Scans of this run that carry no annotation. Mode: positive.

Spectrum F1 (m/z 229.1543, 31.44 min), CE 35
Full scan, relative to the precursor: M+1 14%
above 60% of base peak: 115.981 | 5-25%: 69.974,183.073 | below 5%: 86.066,211.083

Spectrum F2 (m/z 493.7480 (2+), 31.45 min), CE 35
above 60% of base peak: 484.801,659.478 | 25-60%: 329.281,572.373,328.035,658.113 | 5-25%: 415.125,475.892,437.337,530.147,456.307,576.232,310.108,447.140,575.204,457.336,512.073,772.426

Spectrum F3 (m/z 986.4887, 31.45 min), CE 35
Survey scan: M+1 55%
above 60% of base peak: 457.399,968.530 | 5-25%: 942.638,911.519,439.307,440.269,956.631,969.574,312.120,929.550,944.602 | below 5%: 642.488,957.698,772.559,883.669,329.214,422.427,364.275

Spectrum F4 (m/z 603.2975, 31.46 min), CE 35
above 60% of base peak: 586.259,585.306,375.191 | 25-60%: 568.289,438.134,567.508,262.104,358.210,456.332 | 5-25%: 228.079,245.088,591.025,439.179,569.220,540.262,594.323,342.284,557.457

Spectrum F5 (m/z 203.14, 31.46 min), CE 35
above 60% of base peak: 184.981,156.974 | 25-60%: 132.004 | 5-25%: 173.974,155.901 | below 5%: 86.036,186.019

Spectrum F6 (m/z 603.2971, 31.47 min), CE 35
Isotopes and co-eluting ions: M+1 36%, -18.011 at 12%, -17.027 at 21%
above 60% of base peak: 586.325,585.323 | 25-60%: 375.326,568.355,456.153,438.145 | 5-25%: 358.124,262.154,567.422,584.685,439.089,245.082,581.576,228.110,557.376,357.281,591.574,578.177

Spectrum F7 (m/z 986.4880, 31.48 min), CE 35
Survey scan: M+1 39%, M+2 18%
above 60% of base peak: 457.379 | 25-60%: 969.639,458.398,968.529 | 5-25%: 942.634,439.347,912.627,943.564,440.358,911.596,898.146,951.746,929.699,422.201,886.377 | below 5%: 971.870,949.084,538.044

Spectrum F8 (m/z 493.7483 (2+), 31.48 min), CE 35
above 60% of base peak: 484.973,659.365 | 25-60%: 329.295,572.341,658.066 | 5-25%: 327.993,415.104,437.349,457.419,660.482,456.311,476.009,310.156,573.373,330.332,529.999,576.474,512.063

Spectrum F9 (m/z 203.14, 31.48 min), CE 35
above 60% of base peak: 184.947,156.989 | 5-25%: 132.068,173.954,155.919 | below 5%: 186.071,85.911

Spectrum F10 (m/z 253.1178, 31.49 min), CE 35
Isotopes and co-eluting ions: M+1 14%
above 60% of base peak: 236.124,166.017,166.997 | 25-60%: 208.078,235.110,207.079,230.788 | 5-25%: 226.096,245.172 | below 5%: 119.943

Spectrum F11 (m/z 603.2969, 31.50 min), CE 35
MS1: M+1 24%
above 60% of base peak: 586.394,585.373 | 25-60%: 375.286,568.241,262.121,456.262,358.120 | 5-25%: 228.003,438.162,567.566,566.888,245.020,439.222,584.617,594.374,324.183,539.934,557.736

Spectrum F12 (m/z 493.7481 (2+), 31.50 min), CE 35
above 60% of base peak: 484.973,659.391 | 25-60%: 329.326,328.042,572.326 | 5-25%: 658.079,415.119,660.508,437.382,310.161,457.155,456.151,530.079,576.240,476.113,512.204,330.292,772.524

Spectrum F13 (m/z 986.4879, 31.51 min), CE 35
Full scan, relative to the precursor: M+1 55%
above 60% of base peak: 457.307 | 25-60%: 968.555,969.632 | 5-25%: 440.319,458.412,439.354,942.586,911.483,943.602,422.236,912.489,329.228,930.592 | below 5%: 312.249,855.372,973.242,970.585,441.338

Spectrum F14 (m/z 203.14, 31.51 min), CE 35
above 60% of base peak: 184.922,157.045 | 25-60%: 131.949 | 5-25%: 174.019,155.861 | below 5%: 85.899,186.075

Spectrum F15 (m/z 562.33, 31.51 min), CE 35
above 60% of base peak: 539.746 | 25-60%: 550.024,473.883 | 5-25%: 542.343,535.074,536.552,517.233,490.179,523.226,447.771,551.561,548.700,544.400,540.506,326.091,514.403 | below 5%: 524.344,532.529

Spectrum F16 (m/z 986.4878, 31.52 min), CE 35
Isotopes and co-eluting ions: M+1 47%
above 60% of base peak: 457.329 | 25-60%: 968.597,969.510,458.422 | 5-25%: 440.339,439.276,942.550,943.446,911.466,329.286,912.449,422.372,944.367,312.073,929.582 | below 5%: 956.538,364.251,856.510

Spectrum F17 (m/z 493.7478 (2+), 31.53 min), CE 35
above 60% of base peak: 484.924,659.413 | 25-60%: 329.232,572.339 | 5-25%: 328.070,415.158,658.094,660.493,437.379,576.468,456.200,476.113,310.141,530.136,457.464,456.806 | below 5%: 512.015,416.212

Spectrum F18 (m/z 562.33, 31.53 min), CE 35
above 60% of base peak: 539.848 | 5-25%: 550.462,474.290,543.150,535.157,551.968,517.351,531.170,549.643,542.307,523.304,432.372,513.134,536.246,326.181,543.873,487.681,519.081

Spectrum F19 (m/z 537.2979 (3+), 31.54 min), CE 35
above 60% of base peak: 739.476,683.146,740.280 | 25-60%: 493.597,455.950 | 5-25%: 633.568,684.072,730.647,674.252,447.463,528.330,737.237,677.697,487.194,649.340,569.179,460.466,446.506

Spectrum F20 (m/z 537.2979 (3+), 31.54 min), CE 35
above 60% of base peak: 739.810,683.237 | 5-25%: 455.679,493.684,677.722,730.813,648.771,633.407,674.085,446.558 | below 5%: 690.042,525.654,447.293,737.297,487.215,450.062,246.130,624.977

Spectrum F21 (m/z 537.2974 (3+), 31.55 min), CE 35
above 60% of base peak: 739.714,683.142 | 5-25%: 493.560,455.862,633.764,487.100,677.986,730.822 | below 5%: 484.092,446.451,677.377,690.075,525.446,527.903,633.131,504.120,674.795,246.178

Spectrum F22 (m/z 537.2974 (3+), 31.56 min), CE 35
above 60% of base peak: 683.218,740.173,739.541 | 25-60%: 455.960,493.476 | 5-25%: 633.715,730.686,487.181,684.093,674.270,690.875,605.079,446.437,422.690,527.900,494.303,737.262,482.956

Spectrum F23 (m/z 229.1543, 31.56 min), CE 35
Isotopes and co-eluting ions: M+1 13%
above 60% of base peak: 115.975,117.025 | 25-60%: 184.138,70.007 | 5-25%: 70.910,212.114,221.202 | below 5%: 87.024,183.198,201.881,85.971

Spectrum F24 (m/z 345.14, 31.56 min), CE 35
above 60% of base peak: 328.260,135.990 | 25-60%: 182.019 | 5-25%: 299.143,222.038 | below 5%: 269.005,326.316,165.043,300.251,336.082,118.959

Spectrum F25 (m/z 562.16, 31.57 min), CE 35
above 60% of base peak: 539.746 | 5-25%: 535.278,517.150,473.842,543.031,544.149,432.501,550.408,549.454,551.953,547.945,524.014,553.032,468.451,365.939,541.021,512.467,462.760

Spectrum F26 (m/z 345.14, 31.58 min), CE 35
above 60% of base peak: 328.138 | 25-60%: 135.971,182.022 | 5-25%: 299.196,327.213,222.075,165.037 | below 5%: 300.276,269.034

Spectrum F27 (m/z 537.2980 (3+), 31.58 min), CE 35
above 60% of base peak: 739.767 | 25-60%: 683.024 | 5-25%: 455.918,493.469,683.639,633.578,487.490,484.162,422.813,525.696 | below 5%: 677.755,674.123,731.137,518.688,730.527,690.314,740.753,486.795

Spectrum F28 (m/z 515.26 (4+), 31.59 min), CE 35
above 60% of base peak: 487.154,649.114 | 25-60%: 616.552 | 5-25%: 464.281,617.252,1986.472,1788.934,1925.183,406.332,455.531,695.398 | below 5%: 1889.570,668.486,696.314,1956.221,506.845,600.038,462.701

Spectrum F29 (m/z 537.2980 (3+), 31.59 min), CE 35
above 60% of base peak: 739.557,683.243,740.173 | 25-60%: 493.598,455.827,633.745 | 5-25%: 683.988,528.114,447.517,487.355,674.368,677.300,730.808,484.378,423.199,482.730,699.585,446.509

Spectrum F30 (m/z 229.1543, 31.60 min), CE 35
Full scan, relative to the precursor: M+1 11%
above 60% of base peak: 116.959,115.900 | 25-60%: 184.057,69.992,221.065 | 5-25%: 70.984,212.124 | below 5%: 133.085,85.939,132.078,87.042

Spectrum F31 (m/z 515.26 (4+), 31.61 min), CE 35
above 60% of base peak: 1991.247,649.006 | 25-60%: 487.006,616.508 | 5-25%: 1959.439,487.780,638.191,1940.766,1905.467,1925.724,617.162,464.171,695.702,1859.376,626.958,506.790,1949.277,455.522

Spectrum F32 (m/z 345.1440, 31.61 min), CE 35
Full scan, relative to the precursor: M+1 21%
above 60% of base peak: 328.195 | 25-60%: 136.036,182.049 | 5-25%: 299.166,327.182,222.069,165.048,300.139 | below 5%: 270.141

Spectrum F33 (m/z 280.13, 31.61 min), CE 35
above 60% of base peak: 263.017 | 25-60%: 262.069 | 5-25%: 245.036 | below 5%: 166.019,234.103

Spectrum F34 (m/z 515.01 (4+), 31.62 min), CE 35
above 60% of base peak: 649.027,487.107 | 25-60%: 616.708 | 5-25%: 464.351,1995.080,695.586,1973.470,1987.173,1976.448,637.846,1985.645,1952.739,455.434,575.113,1913.857,543.919 | below 5%: 570.629,626.998

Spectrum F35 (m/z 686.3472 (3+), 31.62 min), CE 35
above 60% of base peak: 648.930 | 25-60%: 1998.935,924.598,956.221,900.632,671.480 | 5-25%: 455.447,643.185,1966.914,677.250,616.521,1995.338,888.634,649.622,900.007,512.829,901.907,1901.641

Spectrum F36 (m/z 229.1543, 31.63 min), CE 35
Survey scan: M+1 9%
above 60% of base peak: 185.123,213.060 | 25-60%: 132.038,71.978 | below 5%: 202.815,85.930,116.905,116.013

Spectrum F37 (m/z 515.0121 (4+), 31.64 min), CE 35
above 60% of base peak: 487.013,649.098 | 25-60%: 616.688 | 5-25%: 1998.109,464.337,638.112,1983.492,695.630,487.713,455.736,649.839,644.081,626.779,1900.747,617.510,462.647,592.905,1993.109

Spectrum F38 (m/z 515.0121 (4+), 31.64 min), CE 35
above 60% of base peak: 487.058,649.019 | 25-60%: 616.686 | 5-25%: 464.348,1921.359,695.666,455.548,637.834,1972.163,1981.709,506.631,600.344,627.038 | below 5%: 574.835,586.830,570.454,462.691,549.861

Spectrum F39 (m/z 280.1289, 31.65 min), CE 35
above 60% of base peak: 263.060,262.215 | 5-25%: 245.139 | below 5%: 234.078,166.080

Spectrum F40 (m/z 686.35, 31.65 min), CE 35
above 60% of base peak: 649.149 | 25-60%: 648.490 | 5-25%: 512.832,643.177,616.616,675.033,472.159,662.006,677.590,666.317,652.986,354.709,658.706,657.900,540.502,610.536,600.796,670.669

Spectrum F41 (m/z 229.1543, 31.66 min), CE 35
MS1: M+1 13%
above 60% of base peak: 185.018,213.055 | 25-60%: 132.000,71.980 | below 5%: 202.924,85.972

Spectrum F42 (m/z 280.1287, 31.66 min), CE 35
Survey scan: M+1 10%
above 60% of base peak: 263.029 | 25-60%: 262.060 | 5-25%: 245.047 | below 5%: 166.067,234.120,246.065

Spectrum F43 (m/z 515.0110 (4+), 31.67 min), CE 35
above 60% of base peak: 487.101,649.093,1997.001 | 25-60%: 616.664 | 5-25%: 1963.872,1932.611,464.090,1971.639,506.890,1880.034,1912.221,1990.602,637.626,1943.075,620.184,696.148,455.350,600.243

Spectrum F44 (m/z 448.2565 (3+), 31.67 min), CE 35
above 60% of base peak: 610.621 | 25-60%: 619.487,436.374 | 5-25%: 560.905,570.153,601.635,546.156,407.337,494.208,553.480,480.876,654.366 | below 5%: 438.811,413.447,500.620,566.510,667.424,431.207

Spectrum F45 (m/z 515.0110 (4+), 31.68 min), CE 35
above 60% of base peak: 487.129,648.987 | 25-60%: 616.653,1969.816 | 5-25%: 649.666,464.079,1975.899,637.939,506.674,1995.407,1978.489,455.239,1982.266,456.245,1992.072,695.623 | below 5%: 570.586,600.659

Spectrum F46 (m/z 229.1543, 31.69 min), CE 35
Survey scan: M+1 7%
above 60% of base peak: 185.087,213.086,132.047 | 25-60%: 72.027 | below 5%: 85.875,202.979,117.945,117.086

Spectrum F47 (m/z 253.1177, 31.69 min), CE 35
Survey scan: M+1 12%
above 60% of base peak: 165.975,235.134 | 25-60%: 207.128

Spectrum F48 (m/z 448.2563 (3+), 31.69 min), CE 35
above 60% of base peak: 610.468 | 25-60%: 619.488 | 5-25%: 436.411,560.820,569.886,438.476,463.526,439.681,601.555 | below 5%: 495.005,430.044,480.953,499.414,544.801,357.852,553.410,566.428,431.346

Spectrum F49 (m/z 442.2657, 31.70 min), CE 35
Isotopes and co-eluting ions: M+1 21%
above 60% of base peak: 327.163,230.152 | 25-60%: 212.015 | 5-25%: 195.078,425.202,213.095,432.968,435.781,424.228,430.037,433.668,196.066 | below 5%: 417.020,435.010,421.097,422.679,414.717,310.292

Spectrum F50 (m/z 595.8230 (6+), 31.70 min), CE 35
above 60% of base peak: 672.230,692.436 | 25-60%: 1974.135,1975.075,1996.768,1986.137 | 5-25%: 1952.743,694.460,1955.282,668.597,688.570,586.271,1995.994,583.014,708.336,674.625,678.760,567.941

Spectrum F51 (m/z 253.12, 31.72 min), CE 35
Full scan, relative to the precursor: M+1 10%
above 60% of base peak: 165.993,235.042 | 25-60%: 207.096

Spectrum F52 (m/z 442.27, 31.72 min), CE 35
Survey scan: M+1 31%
above 60% of base peak: 327.141,230.048 | 5-25%: 212.051,213.011,195.121,425.111,432.824,424.168,196.103,436.017,413.868,425.719 | below 5%: 426.842,397.181,421.796,428.209,214.158,409.456

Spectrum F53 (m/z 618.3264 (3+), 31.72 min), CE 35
above 60% of base peak: 861.257,574.476,796.591,739.686 | 25-60%: 682.935,607.048,683.600,609.967,585.875,579.387,862.025 | 5-25%: 596.547,568.864,633.608,607.778,597.255,800.129,784.448

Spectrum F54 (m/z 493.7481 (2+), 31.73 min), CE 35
above 60% of base peak: 485.424 | 25-60%: 660.426,659.312,576.391,329.268 | 5-25%: 573.374,328.085,438.068,415.135,572.110,577.330,658.401,330.363,416.235,456.730,476.470,661.519,311.043

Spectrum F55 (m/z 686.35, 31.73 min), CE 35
above 60% of base peak: 648.966 | 25-60%: 653.740,616.617,674.453,668.337,677.333,472.293,629.335 | 5-25%: 651.694,513.338,455.416,642.507,666.314,451.146,355.120,668.956,649.622,664.705

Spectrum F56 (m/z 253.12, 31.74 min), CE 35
above 60% of base peak: 165.988,235.033 | 25-60%: 207.071

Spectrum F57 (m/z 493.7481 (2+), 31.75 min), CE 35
above 60% of base peak: 485.273 | 25-60%: 659.270,329.180,660.447,328.051,572.440,438.011 | 5-25%: 576.548,485.894,330.303,573.493,415.174,658.041,416.106,456.782,310.073,476.607,641.558

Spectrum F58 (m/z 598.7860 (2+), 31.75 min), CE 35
above 60% of base peak: 702.708,767.137 | 25-60%: 589.909,964.609,524.332,716.199 | 5-25%: 590.529,533.298,831.124,832.317,716.949,580.941,517.335,703.610,936.523,628.219,782.599,566.869

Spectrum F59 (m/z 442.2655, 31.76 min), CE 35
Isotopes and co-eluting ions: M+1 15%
above 60% of base peak: 327.201 | 25-60%: 230.079,425.264 | 5-25%: 195.069,212.078,213.047,432.287,433.176 | below 5%: 431.200,195.992,430.105,424.447,414.012,415.756,423.798,409.354,421.726,427.778

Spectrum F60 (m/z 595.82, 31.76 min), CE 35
above 60% of base peak: 585.316,560.261,587.486,583.440 | 25-60%: 561.848,577.028,525.993,584.531,572.698,446.746,439.188,574.038,558.678,578.071,476.081,524.415,522.207,560.890

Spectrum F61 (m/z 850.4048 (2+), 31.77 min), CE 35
above 60% of base peak: 721.983 | 25-60%: 1180.438 | 5-25%: 813.243,1442.771,1015.445,1326.670,935.764,655.990,836.390,718.906,829.376,1001.944,917.123,808.141,831.777,643.271,761.089,817.052

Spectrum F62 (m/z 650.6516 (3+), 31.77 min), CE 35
above 60% of base peak: 810.220 | 5-25%: 606.528,639.194,745.910,754.901,612.823,761.791 | below 5%: 718.240,729.878,731.104,1947.161,607.308,712.446,811.035,762.456,633.347,569.541,796.190

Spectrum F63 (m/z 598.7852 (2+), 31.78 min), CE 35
above 60% of base peak: 702.753 | 25-60%: 589.967,767.253 | 5-25%: 524.529,703.517,560.880,716.724,831.196,670.511,580.844,579.833,517.434,832.006,748.169,515.810,638.950,833.039,533.540

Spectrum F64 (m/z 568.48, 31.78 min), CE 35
above 60% of base peak: 556.447 | 25-60%: 551.860,444.344 | 5-25%: 557.263,550.462,472.205,559.204,532.838,545.212,539.924,535.693,558.538,549.089,546.345,523.814,554.631,530.226,561.023

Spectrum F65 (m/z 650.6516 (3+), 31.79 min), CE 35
above 60% of base peak: 810.028 | 5-25%: 606.550,638.978,743.989,762.213,607.820,597.131,761.326,636.929,632.295,332.203,798.788,765.019,612.319,591.657,786.310,909.412,1931.874

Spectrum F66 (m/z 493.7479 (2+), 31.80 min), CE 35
above 60% of base peak: 484.850,659.426 | 25-60%: 329.253,572.353,415.242,328.000 | 5-25%: 658.300,437.270,457.323,475.906,576.217,456.257,310.131,530.060,657.636,512.165,300.038,772.392

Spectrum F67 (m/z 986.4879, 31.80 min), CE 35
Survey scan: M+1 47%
above 60% of base peak: 457.364 | 25-60%: 968.548 | 5-25%: 440.338,439.295,911.502,942.618,967.448,929.521,893.437,642.613,944.397 | below 5%: 950.949,938.782,908.355,969.641,974.854,329.307,917.322

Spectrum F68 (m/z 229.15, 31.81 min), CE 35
above 60% of base peak: 116.007 | 5-25%: 183.146,211.129,86.035

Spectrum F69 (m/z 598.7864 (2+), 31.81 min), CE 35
above 60% of base peak: 702.802 | 25-60%: 589.974,767.051,586.311,560.615,587.570,831.207 | 5-25%: 767.868,524.326,533.503,517.214,492.239,580.832,840.014,833.005,841.060,716.960,511.199

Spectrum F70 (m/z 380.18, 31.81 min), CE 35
above 60% of base peak: 247.076 | 5-25%: 219.198 | below 5%: 370.790

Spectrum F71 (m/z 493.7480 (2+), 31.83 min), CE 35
above 60% of base peak: 659.419,484.867 | 25-60%: 329.323,572.378,415.101,658.172,328.134 | 5-25%: 310.067,456.272,457.418,437.272,576.204,530.086,512.188,475.753,386.802,772.467,641.464

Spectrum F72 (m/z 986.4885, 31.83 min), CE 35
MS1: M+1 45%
above 60% of base peak: 457.353 | 25-60%: 968.534 | 5-25%: 439.311,942.605,911.465,440.465,422.278,944.549,956.390 | below 5%: 969.548,772.525,951.568,364.195,971.552,929.609,572.338,642.223,883.555

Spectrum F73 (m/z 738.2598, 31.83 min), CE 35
above 60% of base peak: 589.308 | 25-60%: 720.417,724.983,697.227 | 5-25%: 703.749,628.407,588.659,719.234,592.215,684.901,706.218,635.412,716.688,704.792,571.184,609.242,537.409,460.049

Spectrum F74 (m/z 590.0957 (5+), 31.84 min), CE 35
above 60% of base peak: 1989.556,736.721,552.890 | 25-60%: 557.379,1925.160,633.907,742.630,579.644,1783.748,1998.747,1987.969,1968.646,722.557 | 5-25%: 1910.813,657.705,730.839,698.847,1949.717

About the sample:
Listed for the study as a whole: food metagenome, blank sample
Instrument: LTQ-FT (Thermo Fisher Scientific)
Sample: organism: food metagenome; food: Pork hum
Data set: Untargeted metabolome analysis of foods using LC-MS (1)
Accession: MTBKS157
